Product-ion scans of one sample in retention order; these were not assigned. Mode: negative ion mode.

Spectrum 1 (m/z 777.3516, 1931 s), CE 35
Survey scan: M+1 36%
strong (>30%): 388.1929 389.3218 759.3723 760.5126
medium (5-30%): 241.0780 534.2378 616.5768 632.6614 658.2962 688.3824 698.4933 729.0274 733.3663 743.5296 756.4604 757.0732
weak (<5%): 699.9823 720.9235

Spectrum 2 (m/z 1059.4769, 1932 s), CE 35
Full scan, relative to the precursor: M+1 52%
strong (>30%): 718.3755 961.5450 962.5234
medium (5-30%): 476.3179 520.2780 719.3923 943.5144
weak (<5%): 656.4071 674.4121 700.3747

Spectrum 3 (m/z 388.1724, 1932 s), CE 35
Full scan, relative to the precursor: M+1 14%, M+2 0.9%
strong (>30%): 241.1376 370.2047
medium (5-30%): 128.0824 239.1073 242.1474 257.1665 352.1706 371.1365

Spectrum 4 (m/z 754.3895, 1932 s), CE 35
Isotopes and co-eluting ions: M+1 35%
strong (>30%): 719.4139 736.4471
medium (5-30%): 639.5464 737.4380

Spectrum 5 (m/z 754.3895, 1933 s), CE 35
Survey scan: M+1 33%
strong (>30%): 719.4449 736.4314
medium (5-30%): 639.4815
weak (<5%): 737.4039

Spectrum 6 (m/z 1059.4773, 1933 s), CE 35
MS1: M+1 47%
strong (>30%): 718.3918 961.5352 962.5360
medium (5-30%): 476.3524 520.3405 719.4176 943.5071
weak (<5%): 674.4137 700.3546

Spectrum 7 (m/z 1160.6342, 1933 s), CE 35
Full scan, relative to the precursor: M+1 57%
strong (>30%): 711.4364 900.5349
medium (5-30%): 354.2675 451.3780 803.5681 1029.4493 1142.6272 1143.6433
weak (<5%): 1141.8563

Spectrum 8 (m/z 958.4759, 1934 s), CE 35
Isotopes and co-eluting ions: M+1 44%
strong (>30%): 914.6450 939.6633 940.5345
medium (5-30%): 353.1690 484.1912 489.2646 550.3718 584.4893 602.3879 616.5240 628.7398 662.7357 698.5679 709.5598 713.2576 726.5831 731.1995 783.7078 825.4792 826.4835 842.0129 860.1324 906.6979 913.3860 916.7026 922.5593 923.4305 941.5467

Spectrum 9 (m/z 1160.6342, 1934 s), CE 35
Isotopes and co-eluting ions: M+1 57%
strong (>30%): 711.4292 900.5475 901.5326
medium (5-30%): 354.3808 451.2705 712.5491 803.5179 804.5601 1142.6239 1143.5730 1144.7156
weak (<5%): 839.5364 1029.4626

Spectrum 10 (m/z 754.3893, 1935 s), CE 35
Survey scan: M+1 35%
strong (>30%): 719.4323 736.4112
medium (5-30%): 639.5456
weak (<5%): 737.3665

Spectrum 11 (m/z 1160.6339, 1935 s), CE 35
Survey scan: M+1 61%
strong (>30%): 711.5002 900.5140 1142.4915
medium (5-30%): 354.2885 451.3374 803.5454 1029.5098 1143.5798
weak (<5%): 839.6520

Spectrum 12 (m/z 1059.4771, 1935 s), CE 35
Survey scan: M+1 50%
strong (>30%): 718.3998 961.5442 962.5062
medium (5-30%): 476.3220 520.2900 719.4236 943.5481 944.5222
weak (<5%): 674.3104 918.5156

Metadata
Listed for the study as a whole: food metagenome, blank sample
MS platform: LTQ-FT (Thermo Fisher Scientific)
Sample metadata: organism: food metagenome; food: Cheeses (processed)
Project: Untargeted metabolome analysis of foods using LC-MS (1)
